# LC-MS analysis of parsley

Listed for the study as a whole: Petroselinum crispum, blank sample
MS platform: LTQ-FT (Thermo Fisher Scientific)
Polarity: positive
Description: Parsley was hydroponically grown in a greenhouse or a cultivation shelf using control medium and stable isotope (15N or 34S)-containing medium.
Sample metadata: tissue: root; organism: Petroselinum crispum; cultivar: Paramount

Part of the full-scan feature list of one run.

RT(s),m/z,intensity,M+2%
4536,391.2589,4.6e4,-
4536,373.1280,3.1e4,-
4538,711.2432,7.7e4,-
4538,435.2486,6.3e4,-
4538,323.1275,3.0e4,-
4546,596.2633,6.3e4,-
4550,956.3488,3.2e4,22
4561,518.3239,7.0e4,-
4563,499.3263,7.8e4,-
4563,517.3369,7.2e4,26
4563,701.3719,6.5e4,8
4563,355.2841,5.4e4,-
4563,717.3457,3.2e4,-
4571,1077.5632,3.4e4,24
4577,552.8735,3.0e4,-
4579,417.1834,4.9e4,15
4579,614.3040,4.5e4,-
4579,552.8796,3.8e4,-
4579,691.0898,3.7e4,-
4581,815.3639,1.1e5,15
4581,874.4011,6.0e4,13
4581,671.2721,5.6e4,-
4581,1249.5586,5.0e4,28
4581,851.3853,4.1e4,24
4581,1231.5494,4.1e4,39
4581,891.3781,3.7e4,15
4581,552.8660,3.4e4,-
4581,473.1571,3.1e4,-
4581,462.1608,3.1e4,-
4581,907.3522,2.9e4,-
4583,458.2173,7.7e4,-
4583,698.3471,4.8e4,-
4583,888.3696,3.4e4,-
4583,457.1832,3.2e4,-
4585,691.0676,3.8e4,-
4587,1113.4496,1.2e5,24
4587,552.8571,3.9e4,-
4589,1166.4955,4.0e4,24
4589,614.2763,3.2e4,-
4591,591.2223,1.4e5,-
4591,700.3627,1.3e5,-
4591,732.3013,5.6e4,-
4608,815.2690,3.9e4,13
4610,614.2938,2.9e4,-
4620,614.3223,3.0e4,-
4622,373.1279,9.6e4,-
4622,845.3014,5.5e4,12
4622,614.3046,3.1e4,-
4624,490.2069,9.8e4,-
4624,495.1622,9.5e4,4
4624,983.3096,6.8e4,18
4624,391.1386,3.6e4,-
4627,407.2537,9.6e4,-
4627,511.1364,4.5e4,-
4629,614.3309,3.1e4,-
4629,552.8983,2.9e4,-
4633,614.2890,3.5e4,-
4633,552.8636,3.1e4,-
4637,698.3465,7.9e4,10
4637,614.3138,2.9e4,-
4641,614.3051,2.9e4,-
4643,518.3237,7.1e4,-
4654,679.3896,5.7e4,-
4656,696.4161,4.9e4,8
4660,939.3228,3.1e4,18
4687,435.2488,4.1e4,-
4689,698.3468,3.4e4,-
4691,441.2359,5.3e4,-
4691,457.2099,4.3e4,-
4693,859.4837,3.3e4,-
4695,480.2989,3.1e4,-
4699,896.5409,6.4e4,14
4699,614.3202,4.5e4,-
4699,691.1074,4.1e4,-
4699,552.8902,3.3e4,-
4701,552.8793,3.7e4,-
4703,836.5195,1.1e5,11
4707,614.3293,4.5e4,-
4707,552.8965,3.7e4,-
4709,480.2998,3.9e4,-
4709,691.1186,3.8e4,-
4711,614.3036,3.4e4,-
4711,417.1907,3.4e4,-
4719,937.3066,1.4e5,19
4721,440.2769,2.9e4,-
4731,1251.4216,2.9e4,30
4735,552.8700,3.0e4,-
4739,419.2174,5.4e4,-
4739,614.3268,3.0e4,-
4739,840.4092,3.0e4,-
4741,420.2490,3.3e4,-
4741,822.4644,3.3e4,15
4741,691.0813,3.2e4,-
4741,441.1784,2.9e4,-
4750,467.2748,7.9e4,-
4750,672.4161,5.6e4,9
4750,614.2861,2.9e4,-
4752,655.3895,1.2e5,8
4779,358.3678,3.1e4,-
4781,614.3013,3.1e4,-
4783,955.5794,6.8e4,13
4787,614.3197,3.3e4,-
4802,435.2487,3.7e4,-
4802,749.2201,3.0e4,15
4806,824.4148,4.5e4,12
4808,635.4414,3.8e4,-
4808,614.2988,3.0e4,-
4814,374.3627,3.4e4,-
4825,854.4251,3.4e4,15
4829,327.2712,2.8e4,-
4833,824.4148,4.3e4,-
4844,532.3479,3.3e4,-
4846,497.3105,4.1e4,-
4846,635.4414,3.9e4,-
4848,276.1956,4.9e4,-
4848,698.3466,3.1e4,-
4850,999.4456,4.8e4,17
4852,614.3068,3.0e4,-
4863,672.4164,3.0e4,-
4865,655.3897,4.0e4,-
4871,635.4416,6.0e4,8
4885,614.2649,3.9e4,-
4887,552.8743,3.8e4,-
4887,691.0858,3.5e4,-
4895,614.2896,4.6e4,-
4895,542.3218,4.2e4,-
4895,691.0731,3.9e4,-
4895,184.0733,3.0e4,-
4897,854.4272,1.3e5,10
4897,1039.6175,4.6e4,18
4897,552.8558,3.8e4,-
4897,681.4060,3.8e4,-
4897,539.3136,3.3e4,-
4897,558.2960,2.9e4,-
4901,520.3108,6.1e4,-
4903,614.2810,5.4e4,-
4903,691.0619,4.4e4,-
4903,552.8469,4.2e4,-
4905,614.2687,4.1e4,-
4905,691.0485,3.9e4,-
4907,419.2176,6.1e4,-
4909,832.6256,3.1e4,-
4913,635.4418,3.2e4,-
4913,537.3324,2.9e4,-
4921,614.2670,3.0e4,-
4921,728.2696,3.0e4,-
4923,517.1855,4.8e4,-
4942,482.3238,8.2e4,-
4946,956.3490,4.6e4,16
4952,633.4257,4.3e4,-
4956,327.2712,4.4e4,-
4958,337.2734,7.7e4,-
4959,552.8626,5.4e4,-
4959,244.0603,4.3e4,-
4961,203.0338,1.1e5,-
4963,203.0330,7.9e4,-
4965,583.3806,3.3e4,-
4967,1120.6095,4.6e4,-
4967,552.8705,4.3e4,-
4967,1127.6392,3.8e4,-
4967,1122.3590,3.4e4,-
4967,651.1549,3.2e4,-
4967,324.2066,3.0e4,-
4967,839.1614,2.9e4,-
4969,517.7170,6.3e4,-
4969,552.8517,4.6e4,-
4969,341.2504,4.3e4,-
4969,394.9044,3.1e4,-
4969,686.5350,3.0e4,-
4971,337.2735,1.1e5,-
4971,1073.8353,7.9e4,33
4971,614.3202,7.3e4,-
4971,552.8899,6.0e4,-
4971,516.9725,5.2e4,-
4971,519.2123,5.2e4,21
4971,613.6921,3.2e4,-
4971,610.5656,2.9e4,-
4973,743.5397,8.1e4,-
4973,964.8267,6.6e4,-
4973,962.2443,6.0e4,-
4973,967.4228,5.6e4,-
4973,685.5330,5.5e4,-
4973,561.1955,5.3e4,-
4973,327.2711,4.6e4,-
4973,677.0238,4.6e4,-
4973,959.6758,4.6e4,-
4973,562.0729,4.4e4,-
4973,747.0873,4.3e4,-
4974,614.3109,7.9e4,-
4974,691.0965,7.3e4,-
4974,552.8824,7.0e4,-
4974,562.9531,6.6e4,-
4974,750.2053,5.3e4,-
4974,502.6247,4.3e4,-
4974,1124.1131,4.1e4,-
4974,789.8203,4.0e4,-
4974,675.7513,4.0e4,-
4974,748.6430,3.8e4,-
4974,1382.1426,3.7e4,-
4974,518.4635,3.4e4,-
4974,518.8377,3.3e4,-
4974,394.9220,3.2e4,-
4976,843.0973,6.1e4,-
4976,560.3209,4.8e4,-
4976,612.6464,4.4e4,-
4976,481.1340,3.6e4,-
4977,691.1082,6.4e4,-
4977,356.2217,4.4e4,-
4979,614.3280,6.2e4,-
4979,691.1158,5.4e4,-
4979,537.3318,3.0e4,-
4981,832.6248,9.8e4,-
4981,502.6191,3.9e4,-
4981,1125.8733,3.1e4,-
4983,552.8693,5.2e4,-
4987,598.3170,8.0e4,-
4987,691.0839,5.0e4,-
4987,789.8062,3.3e4,-
4987,1382.1183,3.1e4,-
4989,327.2712,3.6e4,-
4991,301.1797,7.0e4,-
4991,614.2749,4.6e4,-
4991,552.8512,4.1e4,-
4996,614.2859,5.3e4,-
4996,691.0690,4.7e4,-
4996,241.1587,4.6e4,-
4996,552.8588,4.5e4,-
4996,502.6018,3.1e4,-
5000,614.2977,5.6e4,-
5000,502.6105,3.0e4,-
5002,398.2536,4.1e4,-
5002,344.2219,3.0e4,-
5008,614.3009,4.5e4,-
5008,552.8723,4.1e4,-
5012,939.3227,9.7e4,25
5012,552.8817,3.1e4,-
5013,327.2712,3.2e4,-
5019,327.2712,3.0e4,-
5021,341.2505,2.9e4,-
5024,503.1698,3.1e4,-
5026,329.2221,1.0e5,-
5026,454.2841,3.7e4,-
5027,902.5522,6.7e4,-
5027,614.2816,3.6e4,-
5029,907.5786,5.3e4,17
5033,614.2730,3.6e4,-
5033,552.8469,3.4e4,-
5033,691.0516,3.1e4,-
5035,691.0618,2.9e4,-
5039,552.8586,3.0e4,-
5042,614.2892,3.4e4,-
5042,691.0745,3.3e4,-
5052,614.2967,3.2e4,-
5062,614.2854,2.9e4,-
5074,625.2065,5.1e4,10
5078,480.3083,4.7e4,-
5082,689.4997,1.2e5,9
5090,614.3058,3.5e4,-
5094,327.2712,3.5e4,-
5109,645.4358,4.4e4,-
5111,552.8643,5.5e4,-
5111,614.2921,5.5e4,-
5111,691.0750,5.1e4,-
5111,789.7967,3.3e4,-
5111,344.2337,3.0e4,-
5111,502.6048,2.9e4,-
5114,791.4969,3.9e4,-
5114,707.4506,3.0e4,-
5114,1382.1047,3.0e4,-
5116,343.2250,3.8e4,-
5116,363.2641,2.8e4,-
5118,685.4455,1.0e5,9
5118,1046.6747,4.4e4,-
5118,344.2347,4.2e4,-
5118,552.8560,3.4e4,-
5120,552.8472,5.4e4,-
5120,614.2831,3.5e4,-
5120,502.5910,3.5e4,-
5120,875.5576,2.9e4,-
5122,614.2736,5.4e4,-
5122,712.4282,3.7e4,-
5122,359.2327,3.6e4,-
5122,1382.0653,3.0e4,-
5127,552.8736,3.9e4,-
5131,552.8788,5.1e4,-
5131,691.0950,4.8e4,-
5131,655.5226,3.2e4,-
5141,451.2839,1.3e5,5
5145,433.2734,3.4e4,-
5149,233.0432,4.0e4,-
5153,499.3262,6.0e4,-
5153,552.8692,5.0e4,-
5153,539.3187,4.3e4,-
5153,517.3367,3.7e4,-
5153,502.6123,3.2e4,-
5155,534.3633,1.0e5,-
5159,552.8618,5.1e4,-
5159,234.0470,4.6e4,-
5160,614.2961,5.8e4,-
5160,502.6052,3.3e4,-
5163,218.0205,2.9e4,-
5164,614.3300,5.7e4,-
5164,552.8985,5.0e4,-
5164,232.0364,3.2e4,-
5164,502.6338,3.2e4,-
5164,552.8882,3.0e4,-
5164,789.8411,3.0e4,-
5164,614.3185,3.0e4,-
5166,601.2063,7.9e4,-
5166,614.3067,7.5e4,-
5166,480.3080,6.3e4,-
5166,691.0963,5.9e4,-
5166,618.2329,4.3e4,-
5166,502.6190,4.0e4,-
5166,789.8218,3.9e4,-
5166,394.9188,3.5e4,-
5166,628.1657,3.4e4,-
5166,1122.3589,3.3e4,-
5168,620.1796,7.0e4,-
5168,789.8047,3.0e4,-
5170,218.0209,3.2e4,-
5170,770.2295,3.1e4,-
5170,580.2536,3.0e4,-
5172,614.2791,4.4e4,-
5172,563.2272,4.3e4,-
5172,552.8543,3.8e4,-
5175,614.2858,4.7e4,-
5179,614.3124,4.0e4,-
5179,552.8816,3.4e4,-
5182,614.3029,3.5e4,-
5186,327.2711,3.9e4,-
5200,343.2378,4.4e4,-
5208,244.0601,5.2e4,-
5213,560.6601,7.4e4,-
5213,585.2140,5.4e4,-
5213,761.4485,3.1e4,-
5215,787.5230,7.3e4,-
5215,394.9112,6.9e4,-
5215,545.3649,4.4e4,-
5216,502.6120,1.2e5,-
5216,552.8589,8.8e4,-
5216,605.4318,4.5e4,-
5216,460.7155,3.7e4,-
5216,544.3649,3.5e4,-
5216,805.5396,3.0e4,-
5218,425.2897,6.5e4,-
5218,1042.4636,5.3e4,-
5218,797.6254,4.7e4,-
5218,815.6371,3.8e4,-
5218,359.7342,2.9e4,-
5219,368.5776,8.4e4,-
5219,398.2476,8.0e4,-
5219,517.3451,7.1e4,-
5219,285.2040,5.3e4,-
5219,832.6633,5.0e4,-
5219,496.3397,4.8e4,-
5219,502.5859,3.5e4,-
5219,445.6277,3.4e4,-
5221,695.2036,9.3e4,-
5221,266.1899,6.4e4,-
5221,327.2713,5.8e4,-
5222,429.3146,9.8e4,-
5222,614.2601,5.3e4,-
5222,471.3420,3.5e4,-
5224,394.9155,1.1e5,-
5224,509.3602,8.5e4,-
5224,559.8852,4.7e4,-
5225,804.5567,1.3e5,-
5225,425.2834,1.1e5,-
5225,769.5093,1.0e5,-
5225,921.4230,9.8e4,-
5225,460.7218,9.7e4,-
5225,368.5798,9.6e4,-
5225,825.5503,9.0e4,-
5225,526.3559,8.2e4,-
5225,752.5285,7.4e4,-
5225,642.4211,6.1e4,-
5225,245.0637,5.9e4,-
5225,671.4607,5.6e4,-
5225,225.1627,5.5e4,-
5225,623.4067,4.9e4,-
5225,467.3218,4.9e4,-
5225,844.5660,4.7e4,-
5225,864.5737,4.5e4,-
5227,745.4914,1.3e5,-
5227,921.4578,1.2e5,-
5227,751.7732,1.2e5,-
5227,615.7937,1.1e5,-
5227,674.4836,1.1e5,-
5227,479.8501,1.1e5,-
5227,528.3749,1.1e5,-
5227,1129.4086,1.0e5,-
5227,285.2038,1.0e5,-
5227,1353.9984,1.0e5,-
5227,727.4609,9.9e4,-
5227,555.3620,9.7e4,-
5227,450.5059,9.3e4,-
5227,368.5894,8.7e4,-
5227,425.2899,8.5e4,-
5227,1214.8543,8.4e4,-
